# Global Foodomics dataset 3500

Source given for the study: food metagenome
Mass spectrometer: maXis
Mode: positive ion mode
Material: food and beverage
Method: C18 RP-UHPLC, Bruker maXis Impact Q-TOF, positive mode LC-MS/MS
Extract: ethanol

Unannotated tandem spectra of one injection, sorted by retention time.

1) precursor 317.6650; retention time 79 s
[84.0825] 37, [86.0969] 29, [88.0433] 10, [96.0826] 10, [104.0538] 10, [129.1013] 100, [133.0347] 12, [141.0999] 23, [150.0582] 17, [156.1014] 37, [201.1222] 54, [205.0982] 22, [213.0857] 18, [239.1490] 14

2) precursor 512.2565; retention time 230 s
[70.0660] 16, [110.0716] 43, [120.0799] 24, [136.0756] 70, [155.0805] 38, [183.1493] 18, [217.1332] 54, [218.1365] 13, [233.1303] 21, [245.1297] 13, [252.1093] 100, [261.1239] 18, [337.2225] 26, [462.2465] 13

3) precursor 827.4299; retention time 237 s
[226.1189] 13, [245.1135] 62, [246.1168] 7, [339.2029] 16, [392.1818] 8, [470.2408] 8, [489.2352] 32, [490.2384] 8, [523.2571] 12, [555.3281] 9, [583.3242] 20, [584.3290] 7, [714.3450] 8, [827.4301] 100

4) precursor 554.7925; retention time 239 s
[126.0542] 5, [195.1125] 7, [197.1288] 6, [199.1437] 5, [200.1392] 16, [229.1549] 58, [230.1580] 7, [263.1389] 89, [264.1409] 9, [326.2068] 77, [327.2094] 12, [360.1925] 100, [361.1968] 15, [554.7949] 5

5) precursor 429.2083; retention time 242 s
[70.0646] 22, [213.1211] 25, [226.1191] 24, [251.1096] 24, [287.1391] 95, [309.1571] 34, [323.1669] 23, [335.6639] 40, [358.6677] 44, [380.6805] 44, [393.1439] 25, [407.1947] 61, [407.6976] 30, [429.2061] 100

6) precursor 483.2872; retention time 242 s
[70.0660] 14, [86.0974] 7, [126.0560] 6, [126.0897] 6, [136.0767] 6, [183.1502] 29, [195.1147] 10, [211.1455] 27, [215.1406] 100, [216.1421] 13, [308.1953] 18, [391.2377] 10, [409.2437] 13, [440.2479] 7

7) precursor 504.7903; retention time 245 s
[70.0665] 24, [136.0762] 21, [197.1290] 21, [213.0880] 26, [226.1181] 64, [227.1053] 28, [230.1131] 100, [233.1281] 21, [243.1357] 23, [325.1874] 24, [339.2009] 26, [358.1995] 31, [392.2170] 23, [468.2437] 44

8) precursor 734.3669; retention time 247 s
[120.0823] 10, [136.0745] 15, [147.0758] 18, [217.1335] 12, [233.1282] 17, [244.1279] 100, [245.1306] 22, [246.1323] 7, [261.1233] 33, [262.1263] 5, [408.1909] 12, [531.2750] 6, [652.8270] 6, [734.3640] 40

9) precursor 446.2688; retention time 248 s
[70.0661] 17, [183.1492] 14, [211.1441] 14, [226.1182] 48, [229.1545] 100, [230.1573] 13, [243.1088] 13, [312.1673] 13, [326.2080] 40, [339.2024] 16, [340.1618] 76, [341.1633] 13, [408.2253] 14, [425.2509] 26

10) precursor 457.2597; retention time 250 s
[70.0660] 28, [86.0974] 36, [183.1496] 30, [226.1187] 65, [229.1547] 100, [326.2081] 46, [340.1612] 100, [348.1896] 62, [400.7182] 56, [401.2196] 34, [408.7019] 30, [425.2512] 34, [447.2333] 62, [453.2455] 87

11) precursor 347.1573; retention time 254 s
[70.0673] 11, [91.0546] 29, [110.0717] 42, [119.0489] 23, [136.0749] 100, [147.0442] 11, [178.1340] 15, [223.1546] 30, [251.1502] 20, [272.1326] 24, [300.1411] 14, [301.1445] 21, [310.1486] 28, [319.1550] 20

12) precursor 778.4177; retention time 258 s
[136.0756] 97, [169.1344] 19, [181.0967] 49, [197.1277] 22, [258.1077] 18, [275.1021] 24, [292.1289] 100, [293.1305] 18, [421.1732] 50, [422.1757] 15, [568.3404] 33, [568.8353] 19, [769.4349] 19, [778.4162] 47

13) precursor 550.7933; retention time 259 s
[70.0662] 14, [136.0756] 36, [155.0801] 29, [183.1487] 31, [213.0859] 15, [217.1331] 21, [229.1547] 15, [230.1134] 100, [235.1439] 23, [245.1282] 15, [263.1387] 15, [326.2076] 12, [337.2237] 36, [365.2171] 28

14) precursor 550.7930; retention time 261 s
[70.0664] 14, [136.0747] 26, [155.0809] 19, [183.1495] 34, [211.1433] 21, [213.0864] 20, [217.1344] 18, [230.1133] 100, [235.1447] 17, [245.1287] 20, [326.2068] 14, [337.2240] 33, [365.2172] 19, [439.2903] 31

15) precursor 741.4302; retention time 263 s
[185.1644] 20, [205.0952] 6, [213.1214] 9, [213.1594] 28, [228.1334] 8, [302.1503] 100, [303.1542] 18, [326.2442] 12, [327.2033] 6, [382.1383] 8, [399.1646] 6, [416.1929] 13, [440.2880] 15, [741.4290] 11

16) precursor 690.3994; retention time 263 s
[116.0698] 5, [183.1484] 11, [211.1445] 11, [213.1229] 100, [214.1247] 10, [263.1363] 4, [308.1979] 5, [326.2072] 7, [360.1933] 5, [633.8577] 24, [634.3578] 16, [634.8658] 5, [638.3551] 4, [690.4001] 5

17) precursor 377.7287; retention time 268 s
[70.0657] 16, [126.0546] 4, [169.1329] 77, [170.1382] 11, [184.1397] 6, [197.0899] 4, [197.1286] 100, [198.1328] 8, [199.1437] 4, [263.1387] 19, [294.1811] 8, [296.1973] 54, [297.1982] 10, [367.2710] 6

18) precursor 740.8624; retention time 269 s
[70.0657] 8, [185.0933] 12, [213.1230] 10, [217.1330] 19, [226.1543] 16, [233.0955] 19, [245.1261] 17, [261.0894] 11, [263.1388] 100, [264.1410] 15, [326.1709] 9, [389.2200] 10, [610.8223] 10, [714.3839] 14

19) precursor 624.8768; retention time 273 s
[475.9939] 2, [477.9881] 4, [540.0067] 10, [558.0173] 3, [622.0291] 100, [623.0317] 18

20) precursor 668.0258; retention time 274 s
[120.0797] 18, [217.1321] 22, [229.1542] 49, [326.2073] 86, [360.1920] 23, [473.2753] 78, [474.2833] 18, [541.2712] 21, [541.7772] 25, [622.0283] 100, [625.3158] 24, [625.8262] 23, [661.3111] 19, [661.8125] 19

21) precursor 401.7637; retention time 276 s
[110.0712] 24, [166.0604] 31, [178.1339] 21, [183.1501] 10, [223.1544] 40, [229.1544] 37, [233.1404] 14, [234.1228] 27, [251.1514] 100, [252.1528] 13, [261.1329] 12, [279.1438] 11, [364.2336] 32, [376.1988] 27

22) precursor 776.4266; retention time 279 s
[197.1285] 9, [230.1131] 20, [245.1136] 100, [246.1181] 12, [296.1968] 20, [331.1621] 22, [455.2643] 19, [583.3248] 32, [584.3313] 12, [608.3384] 9, [626.3531] 16, [707.4131] 13, [725.4200] 28, [726.4231] 12

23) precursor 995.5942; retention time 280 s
[326.2090] 11, [342.1791] 17, [395.2610] 11, [455.2662] 16, [583.3293] 21, [601.3399] 32, [602.3389] 10, [698.3914] 100, [699.3897] 36, [700.3927] 13, [752.4692] 18, [880.5366] 24, [881.5348] 11, [995.5963] 65

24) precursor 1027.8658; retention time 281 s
[186.0746] 21, [204.0865] 45, [245.1133] 100, [246.1135] 15, [274.0921] 60, [292.1011] 22, [366.1410] 18, [455.2662] 20, [495.1837] 17, [566.3315] 23, [583.3244] 71, [584.3292] 24, [657.2338] 14, [827.4288] 40

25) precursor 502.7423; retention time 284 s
[120.0808] 70, [287.1382] 23, [323.1683] 19, [358.6688] 21, [380.6841] 19, [384.1898] 17, [407.1941] 53, [407.6962] 36, [420.2000] 20, [429.2088] 83, [429.7097] 58, [430.2099] 16, [474.2006] 26, [502.7433] 100

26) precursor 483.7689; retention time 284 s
[70.0666] 21, [140.0700] 20, [169.1332] 65, [197.1277] 72, [263.1401] 100, [264.1424] 20, [292.1285] 16, [296.1972] 76, [310.1417] 30, [360.1924] 77, [381.2156] 28, [395.2690] 48, [396.2690] 17, [409.2077] 31

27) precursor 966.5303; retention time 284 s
[263.1395] 9, [360.1921] 100, [361.1949] 22, [362.1969] 3, [381.2142] 3, [409.2099] 12, [410.2116] 3, [459.2617] 5, [480.2833] 4, [508.2771] 21, [509.2800] 6, [607.3456] 11, [608.3478] 4

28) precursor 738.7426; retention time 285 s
[136.0748] 17, [183.1502] 5, [185.1646] 14, [213.1590] 16, [217.1338] 8, [226.1178] 9, [229.1543] 58, [230.1566] 7, [245.1272] 5, [261.1229] 6, [326.2077] 100, [327.2112] 24, [340.1621] 19, [453.2462] 7

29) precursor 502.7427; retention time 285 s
[120.0805] 100, [166.0852] 17, [171.1500] 24, [217.1323] 20, [227.1036] 28, [287.1379] 23, [349.6620] 18, [380.6824] 18, [407.1933] 58, [407.6924] 23, [429.2075] 68, [429.7118] 45, [480.7285] 20, [502.7431] 65

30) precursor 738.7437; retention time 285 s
[129.1026] 5, [136.0759] 14, [185.1639] 13, [213.1587] 14, [217.1330] 11, [226.1195] 12, [229.1550] 54, [230.1584] 9, [245.1279] 6, [326.2076] 100, [327.2120] 20, [340.1631] 20, [376.2225] 5, [453.2458] 6
